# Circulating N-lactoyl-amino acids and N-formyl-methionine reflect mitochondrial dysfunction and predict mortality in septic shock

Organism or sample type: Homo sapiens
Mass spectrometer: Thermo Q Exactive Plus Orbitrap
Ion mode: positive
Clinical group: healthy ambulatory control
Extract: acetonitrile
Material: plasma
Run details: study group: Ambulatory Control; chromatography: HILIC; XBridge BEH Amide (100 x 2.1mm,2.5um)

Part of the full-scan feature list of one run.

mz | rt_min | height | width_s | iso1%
318.227 | 3.47 | 1.7e5 | 10 | -
179.147 | 3.47 | 1.4e5 | 5 | -
79.006 | 3.47 | 1.3e5 | 8 | -
122.024 | 3.47 | 1.2e5 | 9 | -
224.128 | 3.47 | 9.0e4 | 13 | -
254.117 | 3.47 | 8.6e4 | 9 | -
156.138 | 3.47 | 7.5e4 | 6 | -
142.061 | 3.47 | 6.6e4 | 33 | -
223.072 | 3.47 | 6.1e4 | 6 | -
85.076 | 3.47 | 6.0e4 | 12 | -
152.057 | 3.47 | 5.8e4 | 7 | -
201.112 | 3.47 | 4.9e4 | 15 | -
195.121 | 3.47 | 4.8e4 | 12 | -
176.128 | 3.49 | 1.8e5 | 5 | -
127.073 | 3.49 | 1.2e5 | 7 | -
165.076 | 3.49 | 9.9e4 | 9 | -
140.034 | 3.49 | 6.4e4 | 7 | -
163.042 | 3.52 | 1.1e6 | 4 | 9
121.065 | 3.52 | 2.7e5 | 5 | -
334.092 | 3.52 | 7.8e4 | 15 | -
665.245 | 3.52 | 7.5e4 | 6 | -
603.293 | 3.54 | 4.7e5 | 5 | 26
377.145 | 3.54 | 4.7e5 | 9 | 19
171.088 | 3.54 | 3.6e5 | 10 | -
621.303 | 3.54 | 3.2e5 | 5 | 27
638.330 | 3.54 | 1.2e5 | 5 | -
361.273 | 3.54 | 9.8e4 | 9 | -
200.092 | 3.54 | 5.3e4 | 10 | -
163.042 | 3.56 | 1.3e6 | 6 | 7
126.066 | 3.56 | 5.9e5 | 7 | -
154.072 | 3.56 | 4.1e5 | 10 | -
196.046 | 3.56 | 3.3e5 | 9 | -
133.032 | 3.56 | 3.0e5 | 7 | -
102.128 | 3.56 | 2.0e5 | 11 | -
298.115 | 3.56 | 1.9e5 | 9 | -
285.027 | 3.56 | 1.5e5 | 7 | -
120.011 | 3.56 | 1.3e5 | 28 | -
110.071 | 3.56 | 8.2e4 | 19 | -
296.149 | 3.56 | 7.6e4 | 7 | -
205.034 | 3.56 | 7.3e4 | 16 | -
103.021 | 3.56 | 6.2e4 | 6 | -
182.052 | 3.56 | 5.4e4 | 7 | -
206.081 | 3.56 | 4.5e4 | 12 | -
112.051 | 3.58 | 1.0e6 | 7 | -
158.118 | 3.58 | 4.1e5 | 9 | 8
579.293 | 3.58 | 1.5e5 | 5 | -
207.049 | 3.58 | 1.4e5 | 9 | -
597.303 | 3.58 | 1.2e5 | 4 | -
197.129 | 3.58 | 1.1e5 | 10 | -
244.093 | 3.58 | 1.1e5 | 9 | -
88.064 | 3.58 | 8.8e4 | 22 | -
192.069 | 3.58 | 8.1e4 | 14 | -
534.327 | 3.58 | 7.5e4 | 7 | -
167.056 | 3.58 | 6.3e4 | 10 | -
416.316 | 3.58 | 6.0e4 | 6 | -
270.155 | 3.58 | 5.3e4 | 7 | -
345.002 | 3.58 | 5.2e4 | 16 | -
374.253 | 3.58 | 5.1e4 | 7 | -
287.237 | 3.58 | 4.5e4 | 10 | -
192.105 | 3.60 | 3.5e5 | 9 | 10
227.175 | 3.60 | 1.9e5 | 6 | -
182.067 | 3.60 | 1.7e5 | 9 | -
546.115 | 3.60 | 9.6e4 | 5 | -
305.247 | 3.60 | 8.4e4 | 5 | -
206.045 | 3.60 | 8.1e4 | 9 | -
91.054 | 3.62 | 3.3e5 | 11 | -
167.091 | 3.62 | 1.8e5 | 10 | -
158.081 | 3.62 | 1.7e5 | 17 | -
185.067 | 3.62 | 1.2e5 | 11 | -
129.055 | 3.62 | 7.8e4 | 15 | -
150.058 | 3.62 | 4.6e4 | 11 | -
160.076 | 3.64 | 1.8e5 | 5 | -
509.335 | 3.64 | 1.7e5 | 5 | -
147.065 | 3.64 | 1.3e5 | 13 | -
283.008 | 3.64 | 1.2e5 | 8 | -
285.006 | 3.64 | 1.0e5 | 8 | -
83.049 | 3.64 | 7.9e4 | 18 | -
111.044 | 3.64 | 7.3e4 | 17 | -
259.104 | 3.64 | 5.7e4 | 6 | -
225.135 | 3.64 | 5.6e4 | 6 | -
464.191 | 3.66 | 6.6e5 | 6 | 26
226.107 | 3.66 | 2.7e5 | 7 | -
369.129 | 3.66 | 2.5e5 | 6 | -
219.076 | 3.66 | 1.8e5 | 7 | -
432.311 | 3.66 | 1.6e5 | 5 | -
414.300 | 3.66 | 1.5e5 | 6 | -
478.197 | 3.66 | 1.4e5 | 11 | 36
225.123 | 3.66 | 1.3e5 | 5 | -
176.071 | 3.66 | 8.7e4 | 5 | -
418.553 | 3.66 | 6.6e4 | 17 | -
141.999 | 3.66 | 6.5e4 | 7 | -
157.072 | 3.68 | 1.1e6 | 11 | 7
319.165 | 3.68 | 8.7e5 | 8 | 19
332.243 | 3.68 | 5.5e5 | 8 | 19
148.043 | 3.68 | 3.8e5 | 6 | -
660.064 | 3.68 | 2.6e5 | 6 | -
190.097 | 3.68 | 1.8e5 | 4 | -
301.139 | 3.68 | 1.6e5 | 10 | -
98.060 | 3.68 | 1.5e5 | 17 | -
445.054 | 3.68 | 1.2e5 | 16 | -
